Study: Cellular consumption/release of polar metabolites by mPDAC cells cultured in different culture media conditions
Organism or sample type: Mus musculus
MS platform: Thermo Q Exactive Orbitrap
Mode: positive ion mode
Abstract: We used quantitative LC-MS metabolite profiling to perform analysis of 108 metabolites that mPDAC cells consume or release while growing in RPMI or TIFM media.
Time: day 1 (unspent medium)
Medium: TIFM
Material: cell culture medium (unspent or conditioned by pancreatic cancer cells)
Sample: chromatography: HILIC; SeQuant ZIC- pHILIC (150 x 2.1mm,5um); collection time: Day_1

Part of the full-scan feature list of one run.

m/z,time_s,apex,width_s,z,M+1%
982.278,114,6.6e5,40,-,-
734.622,114,5.9e5,17,-,-
159.565,114,5.7e5,21,-,-
502.318,114,5.6e5,14,-,-
271.363,114,5.3e5,14,-,-
91.520,114,4.6e5,19,-,-
136.105,114,4.4e5,19,-,-
91.969,114,4.2e5,8,-,-
766.641,114,4.2e5,12,-,-
146.713,114,3.8e5,17,-,-
752.635,114,3.8e5,12,-,-
817.747,114,3.8e5,12,-,-
192.272,114,3.8e5,21,-,-
312.404,114,3.5e5,10,-,-
320.607,114,3.1e5,7,-,-
92.304,114,3.1e5,10,-,-
86.420,114,2.8e5,21,-,-
81.563,114,2.7e5,8,-,-
179.950,114,2.6e5,13,-,-
836.615,115,9.7e5,17,1,68
402.339,115,9.6e5,24,-,-
370.296,115,8.3e5,20,-,-
727.631,115,7.5e5,24,-,-
897.720,115,7.2e5,17,-,-
784.584,115,7.2e5,14,-,-
553.805,115,7.1e5,8,-,-
91.407,115,5.7e5,21,-,-
830.686,115,5.2e5,8,-,-
341.306,115,5.2e5,23,-,-
106.000,115,5.0e5,8,-,-
751.622,115,4.8e5,10,-,-
350.419,115,4.7e5,26,-,-
746.599,115,4.5e5,14,-,-
197.556,115,4.4e5,22,-,-
184.731,115,4.3e5,24,-,-
250.889,115,4.3e5,22,-,-
468.391,115,4.0e5,19,-,-
92.483,115,3.8e5,20,-,-
76.173,115,3.8e5,29,-,-
97.534,115,3.8e5,21,-,-
162.562,115,3.5e5,29,-,-
395.814,115,3.3e5,19,-,-
176.484,115,2.8e5,15,-,-
364.343,116,8.6e5,15,-,-
526.433,116,7.6e5,12,-,-
320.317,116,7.2e5,20,-,-
787.604,116,7.1e5,20,-,-
91.745,116,6.1e5,9,-,-
439.421,116,5.3e5,8,-,-
159.450,116,5.1e5,13,-,-
408.369,116,5.0e5,9,-,-
387.311,116,4.9e5,12,-,-
88.519,116,4.9e5,10,-,-
463.333,116,4.8e5,14,-,-
119.085,116,4.7e5,9,-,-
86.626,116,4.3e5,9,-,-
128.709,116,4.2e5,23,-,-
88.741,116,4.2e5,26,-,-
771.683,116,4.0e5,19,-,-
149.338,116,4.0e5,21,-,-
256.783,116,3.7e5,19,-,-
155.739,116,3.5e5,14,-,-
411.559,116,3.5e5,7,-,-
93.019,116,2.8e5,14,-,-
459.352,117,1.0e6,15,-,-
79.398,117,1.0e6,22,-,-
793.662,117,7.9e5,14,-,-
356.288,117,5.8e5,12,-,-
784.723,117,4.3e5,21,-,-
175.095,117,4.2e5,20,-,-
130.864,117,3.8e5,8,-,-
104.427,117,3.7e5,20,-,-
79.622,117,3.7e5,24,-,-
79.115,117,3.7e5,14,-,-
133.073,117,3.4e5,26,-,-
734.570,117,3.3e5,14,-,-
121.900,117,3.1e5,8,-,-
718.565,119,8.2e5,28,-,-
768.538,119,8.1e5,17,-,-
427.304,119,6.9e5,20,-,-
835.241,119,6.8e5,17,-,-
424.364,119,6.3e5,19,-,-
449.186,119,5.8e5,16,-,-
79.510,119,5.0e5,31,-,-
523.467,119,5.0e5,16,-,-
303.290,119,4.6e5,8,-,-
350.413,119,4.1e5,14,-,-
384.584,119,3.9e5,17,-,-
159.568,119,3.7e5,21,-,-
85.201,119,2.8e5,6,-,-
90.458,119,2.7e5,14,-,-
373.312,120,7.3e5,14,-,-
188.445,120,5.8e5,19,-,-
281.139,120,5.3e5,30,-,-
356.353,120,5.2e5,21,-,-
388.184,120,4.3e5,20,-,-
769.704,120,3.8e5,22,-,-
721.567,120,3.7e5,7,-,-
455.416,120,3.1e5,7,-,-
411.563,120,2.6e5,14,-,-
395.357,121,5.9e5,19,-,-
798.533,121,5.4e5,14,1,62
615.576,121,5.1e5,24,-,-
672.560,121,4.8e5,20,-,-
190.050,121,3.5e5,17,-,-
221.040,121,3.5e5,24,-,-
115.618,121,2.3e5,9,-,-
279.160,122,1.0e6,28,-,-
357.301,122,4.9e5,19,-,-
711.575,122,4.7e5,19,-,-
316.285,122,3.5e5,16,-,-
287.221,122,2.6e5,15,-,-
113.241,122,2.5e5,13,-,-
360.320,122,2.5e5,19,-,-
395.278,123,1.0e6,21,-,-
387.194,123,9.7e5,10,-,-
700.591,123,8.1e5,24,1,41
423.352,123,6.5e5,20,-,-
275.259,123,5.6e5,23,-,-
302.356,123,5.5e5,16,-,-
572.372,123,4.5e5,17,-,-
319.285,123,4.3e5,14,-,-
76.508,123,3.8e5,16,-,-
730.599,123,2.9e5,10,-,-
802.663,123,2.9e5,9,-,-
267.123,123,2.8e5,7,-,-
264.964,123,2.6e5,9,-,-
473.266,123,2.6e5,13,-,-
77.302,123,2.6e5,16,-,-
76.174,124,1.1e6,26,-,-
292.285,124,1.0e6,20,-,-
417.218,124,5.9e5,22,-,-
769.506,124,5.5e5,9,-,-
728.586,124,4.6e5,19,-,-
456.447,124,4.4e5,35,-,-
785.655,124,4.1e5,13,-,-
983.277,124,3.9e5,27,1,71
742.473,124,2.6e5,14,-,-
980.279,126,6.8e5,67,-,-
316.213,126,5.7e5,15,-,-
650.542,126,4.7e5,21,-,-
330.338,126,4.1e5,22,-,-
135.081,126,4.1e5,23,-,-
397.294,126,3.3e5,12,-,-
715.663,126,2.9e5,20,-,-
288.254,127,9.3e5,15,-,-
690.533,127,8.1e5,24,-,-
449.350,127,7.4e5,19,-,-
437.194,127,6.6e5,20,-,-
424.049,127,4.3e5,9,-,-
746.597,127,3.4e5,8,-,-
553.840,127,3.1e5,7,-,-
548.444,127,2.7e5,17,-,-
168.413,127,1.9e5,13,-,-
545.345,128,6.9e5,23,-,-
570.357,128,5.4e5,16,-,-
687.517,128,3.2e5,14,-,-
547.361,128,3.0e5,13,-,-
508.341,128,2.6e5,15,-,-
318.351,128,2.5e5,17,-,-
360.180,128,2.2e5,15,-,-
174.964,128,2.0e5,13,-,-
171.643,128,1.9e5,8,-,-
568.341,129,6.7e5,16,-,-
327.254,129,3.0e5,10,-,-
718.618,129,2.7e5,13,-,-
376.176,129,2.6e5,9,-,-
88.967,129,2.1e5,9,-,-
78.340,129,1.9e5,14,-,-
460.271,129,1.9e5,13,-,-
388.343,129,1.5e5,19,-,-
544.413,130,1.0e6,20,-,-
501.372,130,5.6e5,19,-,-
686.636,130,4.5e5,9,-,-
498.348,130,4.1e5,15,-,-
660.161,130,2.8e5,15,-,-
518.406,130,2.6e5,13,-,-
157.170,131,3.1e5,33,-,-
481.320,131,2.8e5,25,-,-
272.187,131,2.7e5,11,-,-
389.113,131,2.6e5,10,-,-
371.328,131,2.3e5,18,-,-
455.416,131,2.2e5,12,-,-
517.332,131,2.1e5,13,-,-
668.309,131,1.9e5,11,-,-
243.184,131,1.8e5,7,-,-
77.340,131,1.7e5,11,-,-
520.341,133,8.0e5,23,1,36
413.307,133,7.3e5,30,-,-
790.549,133,6.8e5,26,1,57
274.085,133,4.0e5,13,-,-
510.357,133,3.4e5,13,-,-
721.567,133,2.9e5,18,-,-
190.050,133,2.5e5,12,-,-
234.134,133,2.5e5,9,-,-
707.598,133,2.3e5,14,-,-
523.460,133,2.2e5,5,-,-
419.171,133,2.0e5,12,-,-
543.410,133,1.9e5,14,-,-
475.365,133,1.7e5,8,-,-
